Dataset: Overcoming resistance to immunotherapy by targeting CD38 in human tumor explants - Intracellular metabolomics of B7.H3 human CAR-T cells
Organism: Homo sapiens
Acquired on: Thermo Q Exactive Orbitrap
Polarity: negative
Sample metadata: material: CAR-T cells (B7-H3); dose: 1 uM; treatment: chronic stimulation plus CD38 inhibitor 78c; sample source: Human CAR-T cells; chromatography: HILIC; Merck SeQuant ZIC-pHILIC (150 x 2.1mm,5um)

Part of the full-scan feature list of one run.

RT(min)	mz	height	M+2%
17.32	313.930	2.5e5	-
17.32	254.919	2.4e5	-
17.32	354.878	1.8e5	-
17.34	122.967	3.8e5	-
17.36	94.993	5.7e5	-
17.36	376.860	1.9e5	-
17.40	96.970	1.2e6	-
17.40	95.980	9.1e5	-
17.40	96.977	6.2e5	-
17.40	98.967	4.2e5	-
17.40	83.025	2.4e5	-
17.44	244.905	3.8e5	-
17.46	310.877	3.2e5	-
17.48	122.967	9.9e5	-
17.50	350.870	3.2e5	-
17.52	456.834	1.6e5	-
17.54	163.072	3.9e5	-
17.54	169.098	1.7e5	-
17.56	94.993	6.2e5	-
17.56	673.768	1.6e5	-
17.58	693.764	1.7e5	-
17.60	255.232	6.9e5	-
17.62	134.985	1.8e5	-
17.64	375.869	2.4e5	-
17.64	735.756	1.9e5	-
17.66	200.957	4.1e5	-
17.69	434.855	2.1e5	-
17.69	74.962	1.7e5	-
17.71	124.971	6.4e5	-
17.71	416.841	3.0e5	-
17.73	188.930	5.2e5	-
17.73	163.112	4.2e5	-
17.75	420.863	1.1e6	-
17.75	188.956	1.0e6	-
17.75	207.953	5.9e5	-
17.75	266.928	5.3e5	-
17.75	142.982	4.7e5	-
17.75	82.973	3.9e5	-
17.77	190.954	1.3e6	-
17.77	389.876	1.3e6	-
17.77	256.926	1.3e6	-
17.77	932.695	8.8e5	-
17.77	180.926	7.7e5	-
17.77	228.946	6.8e5	-
17.77	369.385	6.2e5	-
17.77	376.886	5.7e5	-
17.77	417.861	4.1e5	-
17.77	100.218	3.9e5	-
17.77	162.936	3.8e5	-
17.77	187.959	3.8e5	-
17.77	100.982	3.8e5	-
17.79	813.736	1.4e6	-
17.79	919.700	1.1e6	-
17.79	246.897	8.9e5	-
17.79	780.761	7.9e5	-
17.79	82.975	7.4e5	-
17.79	468.854	6.4e5	-
17.79	163.014	5.9e5	-
17.79	186.972	5.3e5	-
17.79	208.953	5.2e5	-
17.79	392.854	4.1e5	-
17.79	372.893	4.0e5	-
17.79	971.688	4.0e5	-
17.79	822.754	3.7e5	-
17.81	124.001	1.4e6	-
17.81	590.814	1.4e6	-
17.81	303.908	1.2e6	-
17.81	387.878	9.3e5	-
17.81	286.890	7.0e5	-
17.81	242.944	6.6e5	-
17.81	653.793	6.6e5	-
17.81	400.902	6.1e5	-
17.81	376.906	5.3e5	-
17.81	162.904	5.2e5	-
17.81	70.311	4.9e5	-
17.81	687.280	3.5e5	-
17.81	84.990	3.2e5	-
17.83	334.874	1.1e6	-
17.83	767.750	1.1e6	-
17.83	984.175	1.0e6	-
17.83	852.721	1.0e6	-
17.83	655.290	9.4e5	-
17.83	360.892	7.0e5	-
17.83	481.855	5.8e5	-
17.83	270.941	5.8e5	-
17.83	82.087	5.3e5	-
17.83	103.411	5.3e5	-
17.83	254.928	5.1e5	-
17.83	85.752	5.1e5	-
17.83	150.962	4.7e5	-
17.83	373.884	4.6e5	-
17.83	269.957	3.2e5	-
17.85	156.955	1.4e6	-
17.85	378.885	1.4e6	-
17.85	601.804	1.3e6	-
17.85	979.344	1.2e6	-
17.85	91.639	1.1e6	-
17.85	648.118	1.0e6	-
17.85	79.865	8.7e5	-
17.85	91.637	8.6e5	-
17.85	356.903	8.4e5	-
17.85	754.419	8.2e5	-
17.85	684.109	7.4e5	-
17.85	643.797	7.1e5	-
17.85	103.413	6.7e5	-
17.85	183.983	6.6e5	-
17.85	323.904	6.4e5	-
17.85	165.973	6.0e5	-
17.85	614.300	5.4e5	-
17.85	73.977	5.3e5	-
17.85	85.751	5.2e5	-
17.85	185.975	4.5e5	-
17.85	845.395	4.1e5	-
17.85	91.740	3.5e5	-
17.87	860.383	1.3e6	-
17.87	683.776	1.3e6	-
17.87	171.960	1.3e6	-
17.87	895.705	1.2e6	-
17.87	362.890	1.1e6	-
17.87	917.700	1.0e6	-
17.87	237.931	7.0e5	-
17.87	909.370	6.8e5	-
17.87	73.978	6.8e5	-
17.87	70.312	6.6e5	-
17.87	76.198	5.6e5	-
17.87	82.085	5.1e5	-
17.87	367.905	4.9e5	-
17.87	944.691	4.8e5	-
17.87	449.860	4.7e5	-
17.87	761.256	4.7e5	-
17.87	87.973	4.6e5	-
17.87	222.926	3.8e5	-
17.87	93.860	2.7e5	-
17.89	296.918	1.3e6	-
17.89	931.192	1.3e6	-
17.89	454.350	1.1e6	-
17.89	204.970	9.3e5	-
17.89	123.970	8.7e5	-
17.89	803.071	8.4e5	-
17.89	79.864	8.3e5	-
17.89	162.950	8.0e5	-
17.89	402.883	8.0e5	-
17.89	719.430	7.6e5	-
17.89	100.001	7.3e5	-
17.89	162.905	5.1e5	-
17.89	888.043	5.0e5	-
17.89	485.853	3.9e5	-
17.90	228.922	1.5e6	-
17.90	400.895	1.5e6	-
17.90	732.426	1.4e6	-
17.90	826.731	1.4e6	-
17.90	334.916	1.3e6	-
17.90	878.211	1.2e6	-
17.90	400.845	1.1e6	-
17.90	825.061	1.0e6	-
17.90	972.684	9.8e5	-
17.90	790.075	7.5e5	-
17.90	310.934	7.5e5	-
17.90	349.389	5.0e5	-
17.90	180.970	5.0e5	-
17.90	87.974	4.8e5	-
17.90	163.016	4.8e5	-
17.90	478.857	3.3e5	-
17.92	719.096	1.3e6	-
17.92	343.896	1.1e6	-
17.92	951.190	1.1e6	-
17.92	838.394	1.0e6	-
17.92	873.714	9.6e5	-
17.92	692.783	9.5e5	-
17.92	732.761	8.5e5	-
17.92	855.728	8.4e5	-
17.92	661.449	7.9e5	-
17.92	527.328	7.2e5	-
17.92	271.937	6.3e5	-
17.92	416.898	6.3e5	-
17.92	352.862	6.0e5	-
17.92	951.691	5.9e5	-
17.92	354.892	5.9e5	-
17.92	185.971	5.9e5	-
17.92	867.221	5.4e5	-
17.92	76.200	5.0e5	-
17.92	83.725	3.4e5	-
17.94	335.397	1.2e6	-
17.94	944.358	8.0e5	-
17.94	102.990	6.5e5	-
17.94	184.972	4.3e5	-
17.94	417.861	3.5e5	-
17.96	817.399	9.0e5	-
17.96	205.965	5.9e5	-
17.96	586.817	4.8e5	-
17.96	230.947	4.0e5	-
17.98	313.917	1.2e6	-
17.98	190.943	1.0e6	-
17.98	697.107	8.2e5	-
17.98	384.875	6.7e5	-
17.98	266.928	5.0e5	-
17.98	168.961	4.7e5	-
17.98	187.959	3.1e5	-
17.98	91.739	2.9e5	-
18.00	315.401	6.2e5	-
